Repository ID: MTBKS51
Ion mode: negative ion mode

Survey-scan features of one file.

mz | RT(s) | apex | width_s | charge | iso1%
272.962 | 43 | 6.3e2 | 4 | - | -
500.924 | 43 | 2.8e2 | 3 | - | -
402.922 | 43 | 2.8e2 | 4 | 1 | 32
502.922 | 43 | 2.6e2 | 3 | - | -
516.901 | 43 | 2.6e2 | 3 | 1 | 46
273.965 | 43 | 2.3e2 | 4 | - | -
501.924 | 43 | 1.9e2 | 3 | - | -
503.912 | 43 | 1.3e2 | 3 | - | -
388.942 | 43 | 1.2e2 | 3 | - | -
387.947 | 43 | 9.4e1 | 3 | - | -
631.883 | 43 | 8.9e1 | 3 | - | -
304.919 | 43 | 7.3e1 | 4 | - | -
114.990 | 43 | 3.0e2 | 5 | - | -
274.963 | 43 | 2.4e2 | 4 | - | -
174.960 | 43 | 2.1e2 | 5 | - | -
386.945 | 43 | 1.9e2 | 3 | - | -
630.882 | 43 | 1.3e2 | 3 | - | -
632.883 | 43 | 1.1e2 | 3 | - | -
614.905 | 43 | 1.1e2 | 3 | - | -
616.901 | 43 | 9.9e1 | 3 | - | -
746.854 | 43 | 7.6e1 | 3 | - | -
288.941 | 44 | 4.1e2 | 4 | 1 | 21
245.069 | 45 | 2.3e2 | 2 | - | -
242.944 | 46 | 6.5e2 | 2 | - | -
158.980 | 46 | 6.2e2 | 6 | - | -
326.907 | 46 | 5.9e2 | 2 | - | -
244.943 | 46 | 1.8e2 | 2 | - | -
159.984 | 46 | 1.5e2 | 5 | - | -
160.981 | 46 | 1.3e2 | 5 | - | -
258.921 | 46 | 9.4e1 | 2 | - | -
215.048 | 46 | 2.2e2 | 3 | - | -
380.846 | 47 | 1.5e3 | 3 | - | -
548.770 | 47 | 1.4e3 | 3 | 1 | 10
464.807 | 47 | 1.2e3 | 3 | - | -
632.732 | 47 | 1.2e3 | 3 | 1 | 8
716.693 | 47 | 1.1e3 | 3 | - | -
800.655 | 47 | 9.9e2 | 3 | 1 | 15
884.616 | 47 | 7.6e2 | 3 | 1 | 15
718.695 | 47 | 6.6e2 | 3 | - | -
1138.512 | 47 | 5.8e2 | 3 | 1 | 33
968.581 | 47 | 5.5e2 | 3 | - | -
1222.477 | 47 | 5.3e2 | 2 | - | -
970.588 | 47 | 5.3e2 | 3 | - | -
1052.542 | 47 | 5.0e2 | 2 | - | -
382.848 | 47 | 5.0e2 | 3 | - | -
466.808 | 47 | 4.9e2 | 3 | - | -
1136.503 | 47 | 4.5e2 | 2 | 1 | 25
1306.438 | 47 | 4.3e2 | 2 | - | -
1220.465 | 47 | 3.4e2 | 2 | 1 | 68
1388.394 | 47 | 2.2e2 | 2 | 1 | 66
804.658 | 47 | 2.2e2 | 3 | - | -
636.734 | 47 | 1.5e2 | 3 | - | -
1518.362 | 47 | 1.4e2 | 3 | - | -
552.769 | 47 | 1.3e2 | 2 | - | -
1265.458 | 47 | 1.3e2 | 3 | - | -
1263.439 | 47 | 1.2e2 | 2 | - | -
112.989 | 47 | 9.1e1 | 3 | - | -
468.809 | 47 | 8.4e1 | 3 | - | -
296.885 | 47 | 1.6e3 | 4 | 1 | 6
212.925 | 47 | 6.0e2 | 4 | - | -
1228.442 | 47 | 2.7e2 | 3 | - | -
424.994 | 47 | 1.1e2 | 3 | - | -
214.925 | 47 | 1.1e2 | 2 | - | -
129.968 | 47 | 1.1e2 | 3 | - | -
808.610 | 48 | 9.1e2 | 2 | - | -
722.653 | 48 | 8.2e2 | 2 | - | -
892.576 | 48 | 7.7e2 | 2 | - | -
974.542 | 48 | 6.0e2 | 2 | - | -
724.652 | 48 | 4.9e2 | 2 | - | -
640.687 | 48 | 4.6e2 | 3 | - | -
130.962 | 48 | 3.2e2 | 4 | - | -
1062.508 | 48 | 2.5e2 | 2 | - | -
760.843 | 48 | 1.0e2 | 3 | - | -
128.960 | 48 | 3.2e3 | 4 | - | -
470.768 | 48 | 7.9e2 | 2 | - | -
728.618 | 48 | 4.5e2 | 2 | - | -
814.577 | 48 | 3.5e2 | 3 | - | -
131.086 | 48 | 2.0e2 | 5 | - | -
1098.487 | 48 | 1.7e2 | 3 | - | -
676.877 | 48 | 1.1e2 | 3 | - | -
508.954 | 48 | 8.8e1 | 3 | - | -
341.031 | 49 | 1.3e2 | 3 | - | -
592.912 | 49 | 9.0e1 | 3 | - | -
706.675 | 49 | 8.1e1 | 5 | - | -
1026.640 | 49 | 7.1e1 | 4 | - | -
173.106 | 49 | 8.4e2 | 3 | - | -
131.048 | 50 | 9.0e2 | 2 | - | -
104.036 | 50 | 6.3e2 | 2 | - | -
127.054 | 50 | 2.4e2 | 2 | - | -
333.064 | 50 | 1.8e2 | 6 | - | -
162.941 | 51 | 2.5e3 | 2 | - | -
164.943 | 51 | 2.5e2 | 2 | - | -
195.054 | 51 | 1.7e2 | 3 | - | -
640.700 | 51 | 1.0e2 | 3 | - | -
538.734 | 51 | 2.7e2 | 4 | - | -
197.922 | 51 | 2.5e2 | 3 | - | -
639.686 | 51 | 2.2e2 | 2 | - | -
573.714 | 51 | 2.1e2 | 2 | - | -
399.833 | 51 | 1.9e2 | 2 | - | -
434.811 | 51 | 1.7e2 | 2 | - | -
775.615 | 51 | 1.6e2 | 2 | - | -
535.762 | 51 | 1.2e2 | 2 | - | -
469.786 | 51 | 1.2e2 | 3 | - | -
333.857 | 51 | 8.4e1 | 3 | - | -
165.043 | 52 | 6.7e1 | 4 | - | -
259.028 | 53 | 9.2e1 | 8 | - | -
368.835 | 53 | 8.7e1 | 6 | - | -
603.010 | 55 | 1.4e2 | 11 | 1 | 28
565.052 | 55 | 5.8e2 | 14 | 1 | 17
316.748 | 55 | 1.7e2 | 3 | - | -
606.076 | 55 | 1.7e2 | 5 | - | -
318.745 | 55 | 8.6e1 | 3 | - | -
763.194 | 56 | 5.8e2 | 3 | - | -
710.946 | 56 | 1.8e2 | 6 | - | -
701.189 | 56 | 1.1e2 | 3 | - | -
728.214 | 56 | 8.1e2 | 2 | 1 | 28
232.896 | 56 | 2.3e2 | 4 | - | -
921.112 | 56 | 7.1e1 | 4 | - | -
267.075 | 56 | 7.0e1 | 3 | - | -
341.109 | 57 | 1.2e3 | 2 | 1 | 22
601.141 | 57 | 8.1e2 | 2 | 1 | 20
1161.280 | 57 | 7.9e2 | 2 | 1 | 45
422.029 | 57 | 7.9e2 | 3 | - | -
377.088 | 57 | 6.5e2 | 2 | - | -
566.161 | 57 | 5.0e2 | 2 | - | -
575.017 | 57 | 4.7e2 | 3 | 1 | 18
819.148 | 57 | 4.4e2 | 3 | - | -
782.215 | 57 | 4.0e2 | 2 | - | -
683.228 | 57 | 4.0e2 | 2 | - | -
540.053 | 57 | 3.6e2 | 3 | - | -
441.091 | 57 | 2.8e2 | 3 | - | -
209.070 | 57 | 2.7e2 | 4 | - | -
517.149 | 57 | 2.6e2 | 2 | - | -
379.089 | 57 | 2.5e2 | 2 | - | -
242.083 | 57 | 2.3e2 | 2 | - | -
955.090 | 57 | 2.1e2 | 5 | 1 | 38
882.161 | 57 | 1.7e2 | 3 | - | -
913.271 | 57 | 1.6e2 | 3 | - | -
643.177 | 57 | 1.5e2 | 2 | - | -
918.138 | 57 | 1.3e2 | 2 | - | -
653.081 | 57 | 1.3e2 | 5 | - | -
337.083 | 57 | 4.9e2 | 3 | - | -
115.005 | 57 | 4.2e2 | 4 | 1 | 8
760.083 | 57 | 1.5e2 | 3 | - | -
179.060 | 57 | 1.5e2 | 3 | - | -
310.958 | 57 | 1.1e2 | 3 | - | -
176.033 | 57 | 1.1e2 | 3 | - | -
945.125 | 57 | 8.9e1 | 4 | - | -
1005.223 | 57 | 7.9e1 | 3 | - | -
491.997 | 57 | 7.7e1 | 5 | - | -
577.990 | 58 | 8.9e1 | 5 | - | -
133.017 | 59 | 2.2e2 | 8 | - | -
232.892 | 60 | 1.5e2 | 5 | - | -
603.004 | 62 | 7.8e1 | 5 | - | -
306.080 | 71 | 2.4e2 | 8 | 1 | 15
344.039 | 72 | 9.6e1 | 9 | - | -
572.022 | 74 | 9.1e1 | 5 | - | -
493.957 | 76 | 1.0e2 | 14 | - | -
424.027 | 78 | 8.0e1 | 3 | - | -
422.031 | 79 | 5.2e2 | 3 | - | -
337.083 | 81 | 1.7e2 | 5 | - | -
362.034 | 83 | 8.8e1 | 9 | - | -
759.016 | 83 | 8.7e1 | 13 | - | -
1130.030 | 83 | 7.7e1 | 9 | 1 | 55
358.322 | 84 | 1.1e2 | 7 | - | -
358.603 | 84 | 1.1e2 | 7 | - | -
259.020 | 84 | 8.5e1 | 8 | - | -
690.029 | 84 | 8.1e1 | 6 | - | -
361.045 | 84 | 1.8e2 | 5 | - | -
718.040 | 84 | 1.4e2 | 5 | - | -
493.954 | 84 | 8.5e1 | 7 | - | -
456.956 | 85 | 1.4e2 | 13 | - | -
739.045 | 85 | 1.1e2 | 12 | 1 | 35
358.002 | 86 | 3.1e3 | 25 | - | -
1024.155 | 86 | 7.0e2 | 9 | 1 | 46
457.968 | 87 | 9.7e1 | 10 | - | -
705.065 | 87 | 8.8e1 | 6 | - | -
272.093 | 87 | 1.6e2 | 8 | - | -
306.080 | 88 | 5.4e2 | 8 | 1 | 15
666.087 | 88 | 1.4e2 | 6 | 1 | 64
307.082 | 88 | 9.3e1 | 6 | - | -
703.070 | 88 | 2.8e2 | 8 | 1 | 31
665.114 | 88 | 1.5e2 | 7 | - | -
667.095 | 88 | 1.0e2 | 7 | 1 | 44
344.038 | 89 | 1.0e2 | 8 | - | -
254.084 | 89 | 1.0e2 | 8 | - | -
540.057 | 92 | 2.5e2 | 5 | 1 | 23
1021.141 | 92 | 1.5e2 | 7 | 1 | 41
1131.014 | 93 | 7.0e1 | 3 | - | -
1152.017 | 95 | 6.9e1 | 20 | - | -
759.024 | 95 | 9.2e1 | 5 | - | -
456.951 | 96 | 1.4e2 | 10 | - | -
359.776 | 96 | 7.3e1 | 6 | - | -
755.021 | 99 | 1.6e3 | 16 | 1 | 28
743.031 | 99 | 7.5e1 | 5 | - | -
359.232 | 100 | 7.7e1 | 6 | - | -
361.049 | 100 | 2.1e2 | 17 | - | -
362.039 | 100 | 1.4e2 | 15 | - | -
1114.062 | 100 | 7.6e1 | 8 | - | -
358.316 | 101 | 6.7e2 | 10 | - | -
